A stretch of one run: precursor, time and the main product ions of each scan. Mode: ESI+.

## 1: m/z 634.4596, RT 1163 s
<peaks>
634.464:100.0
319.216:16.4
190.993:11.4
380.244:9.3
321.232:8.3
362.224:8.0
115.075:7.6
181.088:7.4
109.100:7.3
429.299:7.1
339.250:6.8
631.477:6.6
212.971:6.4
319.178:6.4
365.047:6.3
317.206:6.2
320.225:6.1
223.179:6.1
397.226:6.0
399.211:5.9
616.443:5.9
193.078:5.6
</peaks>

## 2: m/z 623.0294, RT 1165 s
<peaks>
540.006:100.0
623.033:92.4
558.016:40.4
477.988:40.4
393.969:25.4
455.986:22.8
475.990:21.4
413.976:16.1
541.008:13.6
415.972:13.5
331.952:12.1
351.956:9.4
289.945:8.1
457.981:7.4
333.949:6.7
353.954:6.1
269.937:6.0
287.947:5.6
395.968:5.3
290.926:5.2
291.939:5.0
311.948:4.9
</peaks>

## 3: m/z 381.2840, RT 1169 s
<peaks>
381.284:100.0
336.227:61.4
291.171:48.0
234.110:39.6
112.076:23.5
279.168:22.7
236.129:22.6
126.088:17.2
235.116:14.3
292.163:10.8
206.115:10.3
225.154:10.3
187.106:8.2
326.237:8.2
263.161:8.1
366.248:8.1
203.176:8.0
252.097:8.0
199.148:7.7
366.222:7.3
158.135:7.1
163.134:7.0
</peaks>

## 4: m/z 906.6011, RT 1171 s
<peaks>
603.534:100.0
604.538:71.0
760.483:22.6
220.036:19.4
265.253:13.1
762.509:12.7
903.575:11.6
290.038:11.2
326.061:10.6
247.238:9.4
578.520:9.1
605.537:9.1
132.061:8.7
304.076:8.4
327.053:7.9
904.603:7.7
822.557:6.9
206.101:6.6
212.979:6.1
380.974:6.0
906.600:5.9
270.154:5.7
</peaks>

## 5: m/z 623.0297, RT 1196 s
<peaks>
623.032:100.0
540.005:88.5
477.992:33.6
558.017:30.0
393.968:24.9
475.992:16.0
455.988:15.9
415.974:13.7
413.971:10.5
541.012:10.4
331.954:10.2
289.944:7.6
333.953:6.2
290.930:6.1
329.955:6.0
353.956:5.7
351.959:5.5
373.966:5.3
349.962:4.9
245.937:4.5
478.982:4.2
168.002:4.2
</peaks>

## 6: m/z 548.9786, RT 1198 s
<peaks>
402.961:100.0
212.973:94.5
190.991:57.7
547.334:23.8
403.274:19.1
403.969:18.2
184.977:17.4
125.087:14.0
358.964:12.9
501.257:12.1
224.132:12.0
493.998:11.9
139.081:11.7
213.982:11.7
544.581:11.7
302.976:11.4
546.277:10.9
195.993:10.8
295.302:10.8
281.022:10.6
140.071:10.4
197.119:10.4
</peaks>

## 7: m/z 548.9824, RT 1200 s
<peaks>
212.971:100.0
402.963:77.0
190.995:55.4
403.966:46.2
403.276:34.4
384.948:29.1
251.034:19.1
546.502:15.9
124.088:15.4
457.212:14.6
262.989:14.4
311.139:13.6
213.985:13.2
233.131:13.1
380.974:12.7
192.015:12.6
256.230:12.6
280.999:12.6
148.051:12.4
508.264:12.2
151.143:12.0
236.957:11.5
</peaks>

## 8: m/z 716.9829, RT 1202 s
<peaks>
402.961:100.0
575.500:28.3
212.976:20.8
576.502:15.9
570.962:14.2
577.517:10.4
403.964:9.0
190.992:6.3
380.972:5.0
265.255:4.5
579.487:4.2
381.267:3.8
403.274:3.6
563.510:3.1
438.184:3.0
201.055:3.0
403.015:2.8
425.007:2.8
571.311:2.8
191.996:2.6
194.126:2.6
459.322:2.6
</peaks>

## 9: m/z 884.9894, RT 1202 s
<peaks>
592.946:100.0
402.963:34.4
593.951:22.6
380.977:11.9
212.973:8.0
578.523:6.9
190.992:6.5
577.521:6.3
594.949:6.1
403.974:4.9
570.963:4.6
579.530:3.1
402.876:2.9
151.144:2.4
117.101:2.4
188.088:2.3
883.354:2.3
563.525:2.2
588.921:2.2
384.951:2.1
605.871:2.1
881.576:2.1
</peaks>

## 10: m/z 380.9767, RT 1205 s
<peaks>
212.975:100.0
190.992:81.8
336.227:46.4
291.170:39.7
234.109:31.0
279.166:12.6
194.973:12.1
112.076:10.9
180.103:10.4
264.139:9.9
168.985:9.8
225.156:9.4
265.152:8.8
235.119:8.0
292.175:7.9
178.117:7.8
288.154:6.7
379.261:6.7
273.166:6.3
322.212:6.2
206.121:6.0
206.082:5.9
</peaks>

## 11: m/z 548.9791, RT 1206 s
<peaks>
402.959:100.0
212.975:74.3
323.981:11.3
302.985:9.2
190.995:8.3
234.955:7.6
346.968:7.3
403.970:6.8
332.986:6.1
404.963:5.0
384.948:4.7
280.995:4.7
230.977:4.5
340.953:4.2
252.962:4.0
320.985:4.0
546.508:3.9
279.121:3.3
272.945:3.2
213.976:3.1
546.354:3.0
314.057:2.9
</peaks>

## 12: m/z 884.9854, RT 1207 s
<peaks>
592.945:100.0
402.962:33.2
593.951:17.2
212.975:9.4
403.967:4.9
190.992:4.1
380.978:4.1
578.522:3.4
594.948:3.2
570.961:2.7
782.931:2.1
</peaks>

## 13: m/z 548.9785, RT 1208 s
<peaks>
402.959:100.0
212.973:86.2
403.960:12.9
302.978:9.6
234.959:9.1
384.951:8.6
213.980:8.1
320.993:7.5
190.992:7.2
346.970:6.3
332.990:5.6
230.985:4.8
278.974:4.5
250.987:4.3
323.980:3.4
291.990:3.1
403.059:3.1
280.998:2.9
146.087:2.8
380.985:2.7
330.010:2.6
319.254:2.4
</peaks>

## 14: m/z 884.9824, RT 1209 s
<peaks>
592.947:100.0
402.959:38.9
593.954:18.3
380.979:6.0
594.949:4.9
403.966:3.8
212.973:3.6
570.971:3.2
520.972:2.8
577.519:2.6
594.034:2.5
881.590:2.5
881.398:2.2
</peaks>

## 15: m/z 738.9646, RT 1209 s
<peaks>
592.946:100.0
402.960:92.4
212.974:26.6
593.950:18.0
403.967:16.4
380.976:7.8
120.966:7.8
735.476:6.8
577.521:6.7
346.967:6.4
404.965:6.1
575.487:6.1
597.490:6.0
270.931:5.8
691.490:5.4
190.989:5.2
520.949:5.2
736.497:5.2
424.936:5.1
446.934:4.8
422.972:4.7
206.155:4.3
</peaks>

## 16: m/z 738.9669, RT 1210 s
<peaks>
592.945:100.0
402.960:89.5
212.971:23.0
403.959:12.0
593.946:11.0
691.512:5.6
164.007:5.2
190.993:5.1
735.477:4.9
736.498:4.9
735.525:4.8
673.489:4.3
696.468:3.9
424.936:3.8
380.976:3.7
594.947:3.6
338.913:3.4
463.915:3.3
597.484:3.3
575.493:3.1
303.087:3.0
176.009:2.9
</peaks>

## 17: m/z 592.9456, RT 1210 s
<peaks>
402.958:100.0
212.973:65.2
592.945:32.4
403.964:12.4
310.318:12.0
302.985:11.1
234.965:9.9
424.940:9.9
502.953:9.7
234.941:9.1
213.973:8.8
442.942:7.6
212.829:7.0
230.262:7.0
228.947:6.6
422.974:6.6
384.959:6.6
203.174:6.2
253.001:5.9
98.059:5.9
252.963:5.8
591.419:5.8
</peaks>

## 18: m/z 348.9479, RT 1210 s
<peaks>
212.971:100.0
194.964:23.2
168.981:9.5
140.994:6.2
213.979:5.5
112.957:5.2
347.249:5.1
246.090:4.1
212.945:4.0
213.946:3.9
293.141:3.8
294.219:3.7
133.100:3.7
167.065:3.5
283.084:3.5
221.109:3.5
184.975:3.3
195.962:3.2
305.154:2.9
</peaks>

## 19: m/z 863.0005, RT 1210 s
<peaks>
402.960:100.0
570.966:67.7
403.968:13.1
592.940:11.8
571.974:11.5
212.976:8.9
270.930:5.3
593.937:5.0
190.993:4.9
380.975:4.2
572.969:3.4
614.945:3.2
235.106:2.9
285.255:2.6
564.947:2.5
404.974:2.4
860.377:2.4
563.507:2.3
151.141:2.3
299.049:2.2
803.993:2.2
369.038:2.2
</peaks>

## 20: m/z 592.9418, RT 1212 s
<peaks>
402.959:100.0
212.974:75.0
310.309:27.5
589.564:17.5
403.970:15.6
592.940:14.0
309.330:11.9
251.030:11.5
165.001:10.6
332.997:8.9
311.306:8.9
384.951:8.7
403.029:8.7
251.116:8.3
322.968:8.0
591.351:7.7
403.179:7.3
346.972:7.3
384.991:7.1
534.391:7.1
424.933:6.9
455.074:6.8
</peaks>

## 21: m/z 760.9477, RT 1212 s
<peaks>
592.941:100.0
402.961:98.4
212.972:36.9
593.946:23.4
280.967:20.7
403.958:15.9
350.967:12.5
380.975:10.6
226.945:10.6
348.953:9.9
228.099:9.6
270.934:9.5
446.927:9.1
158.965:9.0
439.281:9.0
234.962:9.0
340.955:9.0
510.989:8.8
691.501:8.7
216.926:8.5
543.087:8.5
446.156:8.2
</peaks>

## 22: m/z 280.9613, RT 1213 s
<peaks>
212.975:100.0
194.963:28.3
134.095:8.1
279.159:7.8
167.117:7.5
140.968:7.0
148.989:6.9
116.963:6.6
238.144:6.6
180.068:6.2
187.119:5.7
210.132:5.7
230.986:5.7
264.147:5.7
140.991:5.2
172.121:5.2
156.943:5.0
</peaks>

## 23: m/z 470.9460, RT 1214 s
<peaks>
212.973:100.0
402.963:63.5
403.963:9.6
234.956:9.4
302.983:9.0
194.966:8.8
332.985:6.9
213.981:6.8
190.999:6.5
405.195:5.3
291.978:5.0
141.013:4.6
325.083:4.6
247.042:4.6
243.961:4.5
144.988:4.1
280.992:4.1
163.031:4.0
290.990:4.0
324.159:3.9
250.994:3.8
346.959:3.7
</peaks>

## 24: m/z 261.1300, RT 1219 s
<peaks>
261.128:100.0
212.973:20.7
221.106:7.0
149.065:6.4
219.119:6.4
207.110:5.8
229.109:5.8
168.991:5.7
194.957:5.4
213.974:5.3
190.130:5.1
220.172:5.0
126.054:4.9
230.136:4.8
146.085:4.4
</peaks>

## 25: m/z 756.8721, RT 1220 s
<peaks>
348.948:100.0
280.964:99.5
416.939:82.5
484.921:31.6
226.953:28.4
402.962:18.5
158.963:17.7
212.971:16.7
349.952:14.3
418.954:12.6
592.943:12.4
590.526:8.1
230.981:7.8
352.905:7.8
350.950:7.4
615.495:7.3
362.929:7.2
216.923:6.9
417.937:6.8
538.929:6.8
228.944:6.4
281.969:5.4
</peaks>

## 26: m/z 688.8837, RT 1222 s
<peaks>
280.962:100.0
348.949:79.3
212.972:44.7
416.937:38.1
549.485:16.6
418.939:13.9
226.954:11.8
484.924:10.5
349.947:10.1
402.957:9.6
281.973:9.2
551.524:7.8
686.431:7.7
550.498:7.4
685.445:7.0
282.973:6.1
158.965:5.7
213.981:5.5
592.950:5.5
230.992:5.1
131.034:4.9
216.921:4.4
</peaks>

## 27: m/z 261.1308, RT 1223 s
<peaks>
261.128:100.0
212.976:13.0
185.037:9.5
243.142:8.3
191.153:7.6
113.059:7.3
204.080:7.0
190.994:6.5
111.082:6.1
121.077:5.9
140.990:5.9
221.192:5.8
214.091:5.3
259.182:4.9
</peaks>

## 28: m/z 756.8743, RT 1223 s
<peaks>
348.950:100.0
416.938:73.3
280.960:58.9
402.961:49.2
484.928:38.2
226.951:27.4
212.974:23.7
418.943:21.4
592.939:12.6
349.944:10.5
417.957:10.0
592.986:9.5
403.972:9.1
420.892:8.9
572.168:8.6
184.074:8.6
158.968:8.4
552.912:8.4
216.922:7.7
200.950:7.6
504.963:7.5
130.088:7.0
</peaks>

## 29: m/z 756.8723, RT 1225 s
<peaks>
280.964:100.0
348.950:78.1
402.958:77.1
416.937:42.1
484.925:38.6
226.953:29.3
212.976:24.9
418.935:22.0
592.950:21.5
552.914:17.7
97.100:11.8
538.941:11.1
613.529:10.8
608.900:9.5
218.099:9.0
349.955:9.0
713.478:8.9
403.956:8.4
380.979:8.1
753.534:7.9
120.967:7.8
422.875:7.8
</peaks>

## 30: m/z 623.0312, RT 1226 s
<peaks>
623.032:100.0
540.005:83.7
212.974:51.4
280.963:37.7
477.990:36.7
475.993:22.1
393.978:19.3
558.016:18.2
413.979:18.2
348.950:17.6
331.960:10.1
402.956:9.8
455.986:9.4
415.972:8.8
351.957:7.6
349.961:7.3
559.013:6.9
621.389:6.2
416.931:6.2
289.948:6.1
373.959:5.7
333.954:5.6
</peaks>

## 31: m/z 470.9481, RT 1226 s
<peaks>
212.973:100.0
402.960:60.4
403.963:14.8
234.958:10.5
346.969:9.4
213.973:7.7
302.981:7.7
320.993:6.6
212.846:6.6
292.996:6.5
213.036:6.3
384.955:6.2
469.350:6.0
232.965:6.0
171.013:5.9
141.090:5.8
140.069:5.6
348.982:5.3
332.999:5.2
337.175:5.2
359.969:5.1
403.077:5.1
</peaks>

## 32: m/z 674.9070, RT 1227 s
<peaks>
402.961:100.0
212.970:15.4
403.954:12.4
592.936:7.5
158.970:6.6
280.960:5.9
470.949:5.3
538.928:5.0
673.337:4.9
150.981:4.6
217.107:4.4
248.090:4.3
320.989:4.3
229.226:4.3
424.938:4.2
331.002:3.7
338.909:3.7
611.340:3.7
486.141:3.6
156.956:3.5
232.987:3.5
334.966:3.5
</peaks>

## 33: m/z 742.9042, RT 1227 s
<peaks>
402.959:100.0
592.941:23.5
403.961:18.9
212.976:17.2
280.961:12.0
593.946:10.2
740.520:9.6
603.534:9.3
418.929:9.0
589.516:8.9
190.998:8.7
599.494:7.8
538.932:6.6
406.920:5.2
594.979:5.1
158.965:5.0
314.980:5.0
120.970:4.9
740.094:4.8
334.278:4.7
544.974:4.6
251.037:4.6
</peaks>

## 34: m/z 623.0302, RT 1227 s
<peaks>
623.031:100.0
540.007:80.9
280.963:36.0
477.987:31.4
558.016:25.1
393.968:21.6
212.974:20.1
415.969:19.0
475.988:16.3
455.993:14.4
331.954:11.8
413.977:10.3
353.956:8.9
541.007:8.6
289.946:7.9
493.996:7.9
559.019:7.9
125.992:7.7
457.983:7.4
269.939:7.3
311.947:7.0
411.977:6.7
</peaks>

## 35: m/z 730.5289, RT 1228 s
<peaks>
589.517:100.0
402.959:65.8
590.521:30.0
592.946:26.1
164.009:22.9
380.980:20.1
95.086:15.3
212.977:12.7
591.540:10.9
184.073:10.8
233.222:9.0
592.527:9.0
594.945:8.8
418.933:8.6
348.956:7.6
265.253:7.5
685.473:7.3
422.962:7.0
614.929:6.9
586.479:6.8
190.990:6.6
247.237:6.5
</peaks>

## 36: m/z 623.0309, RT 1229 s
<peaks>
540.007:100.0
623.032:88.8
476.001:25.6
558.012:24.8
477.991:21.0
393.971:18.4
455.990:17.3
415.976:16.0
413.981:15.5
331.950:11.4
478.989:10.3
541.007:9.9
457.987:8.8
351.961:8.1
289.946:7.7
269.938:7.5
280.964:7.1
353.958:6.4
212.976:6.2
416.972:6.2
287.952:5.6
371.971:5.5
</peaks>

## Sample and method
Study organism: Colostethus panamansis
Acquired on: maXis
Study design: Bacterial isolates cultured from the skin of Panamanian rocket frogs were extracted and profiled by LC-MS/MS to map metabolites onto a 3D frog model. Isolates come from dorsal and ventral body regions of four frogs. Controls include an R2A medium blank and pure compounds.
Extract: ethyl acetate
Setting: dorsal skin
Medium: R2A broth
Dataset: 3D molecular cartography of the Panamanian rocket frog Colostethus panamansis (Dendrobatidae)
